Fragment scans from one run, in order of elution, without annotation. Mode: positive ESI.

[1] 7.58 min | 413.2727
413.274:999 105.072:145 159.117:128 107.085:121 135.119:110 133.103:95 145.104:93 213.166:93 357.284:92 161.134:91 149.137:87 299.055:83 147.118:80 119.087:76 171.117:66 173.133:65 137.092:63 128.070:61 211.149:59 249.118:58 109.102:57 185.128:56

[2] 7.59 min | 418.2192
130.067:999 289.158:637 301.158:324 229.136:293 290.162:150 131.070:102 302.163:72 271.147:60 230.142:59 273.163:58 403.303:49 418.215:46 152.071:38 213.166:37 161.097:37 103.058:35 239.179:33 241.135:33 199.112:31 291.161:31 367.304:30

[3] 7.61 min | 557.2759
398.184:999 350.179:868 147.082:397 198.114:394 409.229:384 250.128:365 251.133:344 399.190:284 166.091:280 380.227:265 411.236:249 155.073:226 557.284:225 121.067:177 275.139:175 202.123:173 427.188:173 175.111:165 555.367:164 148.087:161 109.099:160 191.180:152

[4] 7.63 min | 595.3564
180.104:999 303.174:161 181.106:114 345.183:95 470.273:82 305.192:81 595.354:69 344.178:54 301.156:47 304.175:44 593.354:41 471.262:35 124.079:35 343.168:33 182.108:30 166.086:30

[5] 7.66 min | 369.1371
177.056:999 145.030:815 253.088:204 178.060:172 285.115:155 137.060:136 117.037:129 161.063:125 146.034:107 132.016:102 151.076:87 175.080:79 225.096:73 219.064:70 145.103:66 136.053:64 131.088:62 221.065:50 161.093:46 312.194:43 350.324:43 179.060:42

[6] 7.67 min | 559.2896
366.213:999 218.157:898 411.234:663 414.214:648 559.293:544 367.217:384 266.156:329 107.052:317 147.082:310 121.067:284 266.202:241 202.125:239 415.215:229 149.061:225 155.070:206 105.068:204 295.150:202 147.045:194 432.216:194 250.127:189 459.303:187 398.188:180

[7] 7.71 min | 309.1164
147.046:999 119.050:390 225.093:151 131.050:125 148.050:121 107.053:63 121.067:61 189.059:54 120.055:47 180.092:44 91.056:38 132.054:35 179.091:34 197.099:30

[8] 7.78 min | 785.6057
357.286:999 358.289:299 339.275:155 375.296:101 135.118:42 359.291:39 340.278:39 321.262:37 161.134:35 261.189:32

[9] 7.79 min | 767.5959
357.285:999 358.290:343 339.273:197 375.296:116 135.120:58 215.183:55 340.276:53 181.123:51 147.118:50 343.273:44 161.133:44 243.213:40 359.290:38 321.264:37 193.121:33 187.151:32 339.318:32

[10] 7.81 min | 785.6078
357.286:999 358.289:333 339.275:172 375.296:107 340.277:47 161.134:42 359.291:40 373.280:39 135.118:37 355.269:37 175.153:36 321.264:35 221.158:34 215.184:30

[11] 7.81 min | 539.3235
380.229:999 232.174:531 391.267:424 539.321:407 381.232:254 121.067:145 392.270:135 147.083:128 345.259:126 149.063:121 233.176:117 216.142:111 164.110:73 408.229:65 107.052:63 132.104:58 409.234:50 382.235:41 216.106:40 295.144:38 228.163:37 122.067:36

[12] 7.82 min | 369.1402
177.058:999 145.031:552 137.061:413 117.035:192 161.062:109 146.033:95 178.063:87 285.116:80 221.065:69 253.090:67 136.055:55 219.070:52 225.095:47 151.075:45 149.062:43 118.040:33 226.095:31 143.051:30

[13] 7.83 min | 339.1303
147.047:999 177.058:598 145.031:483 223.079:294 119.052:244 255.106:232 195.084:139 117.036:129 131.051:123 149.062:100 148.050:64 137.063:54 178.061:52 224.084:50 146.035:47 161.062:47 151.078:41 136.054:40 189.057:37

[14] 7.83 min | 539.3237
380.230:999 232.174:821 539.323:568 391.268:522 381.233:310 147.083:231 121.067:146 233.179:146 392.272:143 164.110:139 149.062:126 216.143:114 260.170:95 345.261:91 107.050:72 145.106:66 132.106:66 228.157:58 187.062:56 408.225:54 125.098:53 182.155:48

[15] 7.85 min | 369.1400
177.058:999 145.031:579 137.063:212 161.063:171 285.116:163 117.036:162 253.089:160 178.061:121 146.037:117 221.066:86 151.079:84 149.062:81 225.096:67 175.077:65 219.071:53 286.126:46 162.065:44 254.093:43 136.055:42 185.063:40 145.104:39 149.137:33

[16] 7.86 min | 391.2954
309.265:999 145.104:654 355.271:494 199.152:259 149.135:218 215.183:207 213.168:195 310.267:194 201.168:191 337.260:185 147.120:182 159.120:138 227.183:122 133.104:118 161.135:113 119.088:98 356.274:96 107.088:93 245.158:89 187.151:87 319.248:86 185.136:84

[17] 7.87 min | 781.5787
373.283:999 355.272:925 309.265:579 391.294:428 374.285:261 356.274:193 337.260:187 310.268:139 392.296:101 338.263:49 145.104:35 319.248:33 375.287:33 327.274:32

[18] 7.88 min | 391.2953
309.265:999 145.104:644 355.271:470 199.152:245 337.260:235 149.135:221 215.184:217 213.168:209 310.267:204 201.167:197 147.120:168 159.120:156 133.104:124 161.136:111 185.136:108 227.184:105 319.248:100 356.274:91 245.158:88 107.088:84 146.108:83 187.152:82

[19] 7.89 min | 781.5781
373.282:999 355.272:839 309.264:598 391.293:386 374.285:279 356.273:266 337.259:199 310.267:138 392.296:112 338.261:55 145.103:51 327.275:44 375.288:40 319.247:33 357.278:32 215.184:31

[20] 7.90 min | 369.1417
177.058:999 145.032:629 161.063:188 285.118:186 253.091:183 117.036:131 178.062:99 146.036:86 149.062:85 136.055:73 137.062:68 151.078:68 225.096:54 219.070:49 221.065:36 286.121:35 175.078:32 254.096:30

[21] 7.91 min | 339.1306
147.047:999 177.059:723 145.031:561 223.079:326 255.106:298 119.053:218 195.085:211 131.054:140 178.061:131 224.085:123 117.037:112 149.063:103 161.061:100 151.080:86 148.049:82 229.095:76 136.054:67 189.054:57 219.072:56 137.061:56 151.042:54 121.065:53

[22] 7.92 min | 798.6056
391.293:999 373.282:876 413.276:676 355.271:530 392.296:348 309.264:311 374.285:213 409.182:177 337.259:134 356.273:117 375.282:87 373.346:86 180.108:76 407.250:55 408.317:51 410.185:49 465.268:48 303.176:44 393.292:44 447.245:44 655.424:42 338.263:42

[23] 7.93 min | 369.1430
177.059:999 145.032:655 161.063:149 253.091:132 285.119:132 117.037:129 149.063:88 178.062:84 146.037:76 151.078:59 225.096:55 136.055:50 137.063:42 254.096:33 219.070:33

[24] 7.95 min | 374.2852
357.287:999 147.121:684 135.119:568 149.135:554 145.104:536 161.136:498 133.104:478 175.150:398 159.119:367 107.088:360 227.184:353 358.296:349 121.104:342 179.061:340 119.088:328 178.059:291 147.037:285 145.031:276 177.059:268 321.264:268 187.152:260 309.261:257

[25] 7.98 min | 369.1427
177.059:999 145.032:750 161.063:224 285.119:183 253.091:183 117.037:148 149.062:99 178.062:99 146.036:89 225.095:77 136.055:75 151.078:75 137.062:48 221.064:44 219.070:44 254.096:39 175.079:30

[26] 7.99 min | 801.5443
411.261:999 413.275:373 412.264:303 414.279:83

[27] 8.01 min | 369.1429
177.059:999 145.032:653 161.063:206 285.119:171 253.092:168 117.037:155 178.062:92 149.062:87 146.036:85 151.079:73 225.095:73 136.055:69 137.063:60 221.064:48 219.070:43 151.042:32

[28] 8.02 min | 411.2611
411.261:999 145.103:83 133.104:59 395.303:59 159.132:54 185.139:54 356.288:52 287.214:48 355.267:47 308.237:40 131.089:39 309.265:39 269.202:38 149.099:37 135.121:36 357.287:36 210.144:34 201.161:33 204.114:31 169.103:31 191.018:31 273.090:31

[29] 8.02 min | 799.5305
411.261:999 413.275:727 412.264:188 414.283:153 391.294:133 373.280:97 371.268:80 356.270:45 374.287:38 431.289:35 369.141:35 372.266:31 389.276:31

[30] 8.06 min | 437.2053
437.206:999 309.269:150 147.118:145 107.088:135 187.151:122 327.276:114 109.104:112 165.093:101 213.170:100 399.340:89 155.074:87 199.156:86 171.120:84 135.119:84 159.121:79 173.137:78 241.199:76 145.107:74 195.121:72 255.220:70 264.190:70 215.184:68

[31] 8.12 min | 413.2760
413.276:999 411.262:263 119.088:208 121.105:115 161.137:104 120.089:86 175.151:85 245.192:81 137.064:80 123.087:77 135.122:76 337.256:75 217.158:71 149.129:69 203.187:68 357.289:67 159.122:66 201.161:65 95.088:65 147.116:64 122.058:63 123.122:63

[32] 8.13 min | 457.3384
457.336:999 455.332:601 133.105:287 203.183:282 413.270:264 121.104:262 149.136:256 177.171:242 147.120:241 414.278:234 135.121:213 165.093:210 119.091:201 107.089:197 157.106:193 201.169:193 189.168:188 174.094:187 253.193:185 211.156:182 149.099:180 105.073:177

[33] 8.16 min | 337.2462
177.060:999 147.046:900 145.033:657 223.081:417 255.107:350 149.062:329 117.036:293 131.052:251 257.226:185 237.138:182 119.052:179 148.051:167 151.111:167 271.084:163 195.085:161 151.040:155 335.232:154 161.063:152 178.062:130 137.062:128 163.062:128 219.076:122

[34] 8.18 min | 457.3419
187.151:999 189.167:555 145.105:553 205.161:532 201.168:491 163.150:442 147.120:411 135.120:408 119.088:391 393.329:366 173.134:363 159.120:344 203.183:341 121.105:307 457.338:304 133.102:299 107.089:295 191.182:289 177.167:288 413.271:246 175.151:238 149.133:230

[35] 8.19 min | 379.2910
379.292:999 155.073:234 148.123:143 359.293:124 125.063:120 145.106:111 341.301:111 215.186:110 295.188:108 166.100:98 185.139:96 138.060:94 229.199:94 265.148:92 97.107:91 173.091:90 359.259:90 310.697:88 359.406:85 162.137:84 97.071:83 232.176:83

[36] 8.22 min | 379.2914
379.291:999 377.272:376 155.072:327 161.136:304 135.119:261 145.106:232 140.019:215 235.154:158 123.056:157 135.047:157 124.040:155 146.065:138 175.153:137 227.175:121 136.119:120 277.259:120 335.740:117 127.038:115 164.121:114 295.191:112 364.202:112 113.066:110

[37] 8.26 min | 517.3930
517.394:999 515.380:583 515.315:419 205.129:324 181.101:310 431.253:305 121.104:296 207.135:278 197.195:259 325.197:257 205.160:247 501.324:243 195.116:240 249.170:240 413.248:240 447.243:238 151.040:236 393.222:231 173.095:229 227.143:220 245.153:220 500.349:217

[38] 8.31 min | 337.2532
147.047:999 177.058:523 223.080:408 145.032:304 131.050:209 119.052:165 195.082:151 255.110:149 219.066:143 224.089:107 149.068:95 107.052:94 200.096:85 117.037:80 293.259:78 146.039:75 169.056:75 161.060:71 151.042:69 136.052:68 335.099:68 120.060:66

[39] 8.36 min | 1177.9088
357.290:999 358.291:353 375.298:242 785.613:200 786.615:79 339.276:69 376.301:62 359.294:43 767.599:30

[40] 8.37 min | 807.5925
415.292:999 416.295:268 433.303:129 357.287:71 417.297:55 413.275:47

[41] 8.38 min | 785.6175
357.292:999 358.292:835 339.277:233 375.299:97 215.184:85 359.294:85 195.142:79 243.216:70 221.158:65 321.265:64 340.279:60 229.200:54 247.175:52 175.151:42 275.207:41 161.136:41 189.168:38 357.909:38 261.190:37 181.126:36 135.120:34 203.183:30

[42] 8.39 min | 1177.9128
357.292:999 358.292:764 375.300:546 785.615:272 786.616:196 339.277:151 376.302:104 359.294:82 393.309:52 767.600:49 787.618:41 340.280:40 357.909:34

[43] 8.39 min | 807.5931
415.292:999 416.295:256 433.302:101 357.287:71 417.297:36 413.276:34

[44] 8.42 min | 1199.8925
415.293:999 416.295:250 807.593:156 413.276:130 433.303:125 808.594:72 417.297:52 414.280:46 434.305:43

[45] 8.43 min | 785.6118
357.289:999 358.291:239 355.272:152 373.283:98 339.276:71 356.275:63 337.260:44 374.285:37 375.297:35 359.294:33

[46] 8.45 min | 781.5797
357.288:999 355.272:608 373.283:328 337.261:183 358.291:152 356.275:145 339.276:102 374.285:75 338.264:45 215.183:39 375.295:36 247.174:32

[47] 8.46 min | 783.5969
357.289:999 355.272:266 358.291:223 373.283:151 337.261:90 339.276:83 356.275:80 374.287:43 375.297:33 221.159:32 215.185:32

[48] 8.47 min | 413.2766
413.276:999 119.089:236 357.289:183 358.293:118 215.187:111 355.272:110 411.263:108 275.203:100 247.172:76 161.135:75 105.073:71 195.143:67 216.185:61 135.121:60 337.258:58 241.204:57 175.152:56 145.104:55 356.276:55 261.193:53 176.155:52 211.154:51

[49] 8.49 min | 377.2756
357.287:999 147.120:594 377.275:516 149.135:382 135.119:362 161.136:357 133.104:347 175.151:295 215.185:263 119.089:255 121.104:243 107.088:240 201.168:228 187.151:222 247.175:214 105.073:210 358.289:203 163.151:202 261.192:196 109.104:195 145.105:193 243.214:190

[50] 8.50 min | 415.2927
415.291:999 413.277:672 119.088:473 397.321:324 357.287:190 161.135:184 227.185:181 121.102:159 135.083:159 133.103:150 173.136:148 358.291:143 255.214:135 235.168:126 185.138:121 213.169:117 171.118:112 398.324:102 229.203:100 105.072:99 291.240:99 149.136:97

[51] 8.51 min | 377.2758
357.285:999 377.274:865 135.120:501 149.135:427 215.183:426 201.167:392 133.104:344 147.119:338 105.072:333 175.151:327 358.290:316 161.135:305 109.104:278 247.174:274 107.088:238 261.188:238 119.089:221 189.167:214 121.104:200 275.207:186 163.151:182 229.201:182

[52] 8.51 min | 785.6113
357.288:999 358.290:291 339.277:102 355.271:63 373.281:52 215.184:37 375.297:37 243.214:33 359.292:30

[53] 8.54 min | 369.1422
177.058:999 145.032:782 161.063:260 253.091:174 285.118:165 149.063:148 146.038:137 178.061:129 117.035:128 221.066:126 175.079:88 151.079:82 137.064:72 136.055:63 254.099:60 225.096:58 219.070:54 185.130:47 163.075:46 161.135:43 226.094:42 147.118:41

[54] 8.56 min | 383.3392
383.338:999 161.136:539 159.118:537 107.087:510 133.106:493 149.136:478 273.227:441 119.087:432 229.200:419 185.134:413 147.120:405 201.164:401 105.072:360 365.330:356 131.088:350 109.104:344 121.102:344 177.168:337 243.218:337 95.086:331 145.105:331 255.214:327

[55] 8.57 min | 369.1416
177.059:999 145.031:598 253.092:243 161.063:241 285.120:219 137.065:135 117.037:127 149.063:126 146.039:109 178.063:102 151.080:87 225.097:84 136.055:82 221.063:73 286.127:73 219.069:59 254.098:50 337.252:43 213.063:42 155.090:41 134.037:40 211.152:40

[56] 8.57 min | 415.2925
415.291:999 397.320:908 119.088:638 215.182:449 413.276:449 145.104:390 105.073:375 147.121:352 171.121:333 161.137:261 213.167:260 357.287:257 159.121:253 398.319:249 173.136:240 241.199:229 201.171:225 199.153:212 107.089:202 133.105:201 289.222:199 256.218:174

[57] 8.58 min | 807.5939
415.292:999 413.275:510 416.295:263 414.281:130 377.272:75 433.307:71 155.074:61 357.286:36 434.307:36 412.253:33

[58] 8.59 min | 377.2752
357.286:999 135.120:916 161.135:667 377.276:638 147.119:607 107.089:562 215.184:503 119.088:481 201.167:445 175.152:417 133.104:401 145.103:394 149.135:391 339.273:369 321.264:363 105.073:338 109.103:289 189.168:280 229.197:262 358.292:256 247.174:247 261.191:247

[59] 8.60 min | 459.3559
459.354:999 415.297:537 175.156:439 161.136:405 189.167:401 149.096:370 175.117:363 213.164:363 165.094:343 205.163:340 187.151:323 147.119:273 121.103:260 159.121:260 95.088:255 119.087:249 410.309:244 231.180:233 416.293:233 131.089:231 180.109:219 281.230:213

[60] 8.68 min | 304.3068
212.241:999 304.306:868 91.058:276 213.244:241 92.061:81 191.180:44 216.122:44 247.088:44 180.107:41 181.110:39 178.079:36 189.086:36 146.069:32 153.148:32 109.071:31 215.106:31 133.102:31 110.108:30 122.111:30 160.096:30

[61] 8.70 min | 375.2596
375.258:999 357.285:708 147.120:464 135.120:379 149.136:364 133.105:357 105.073:313 161.136:299 107.088:297 355.270:297 215.183:283 121.105:280 175.152:276 119.087:247 145.106:243 211.152:241 337.258:229 163.153:211 358.289:201 159.117:199 109.103:196 229.199:188

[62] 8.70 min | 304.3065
304.306:999 212.241:951 91.057:247 213.246:202 92.061:80 180.105:79 109.104:61 121.053:58 107.091:57 134.101:55 77.058:51 239.095:48 49.927:46 223.154:46 95.088:43 131.092:43 197.053:43 267.187:43 120.081:43 143.092:43 267.135:43 160.123:42

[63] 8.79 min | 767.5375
375.259:999 377.274:419 606.426:363 588.416:216 607.436:178 624.439:175 357.286:162 378.275:159 589.422:156 608.436:151 376.264:132 379.286:131 373.238:120 229.164:96 731.537:90 199.096:89 180.110:87 712.481:84 155.075:81 177.060:80 373.200:80 415.289:77

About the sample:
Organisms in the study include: Homo sapiens, Rattus norvegicus
Mass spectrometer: maXis
Preparation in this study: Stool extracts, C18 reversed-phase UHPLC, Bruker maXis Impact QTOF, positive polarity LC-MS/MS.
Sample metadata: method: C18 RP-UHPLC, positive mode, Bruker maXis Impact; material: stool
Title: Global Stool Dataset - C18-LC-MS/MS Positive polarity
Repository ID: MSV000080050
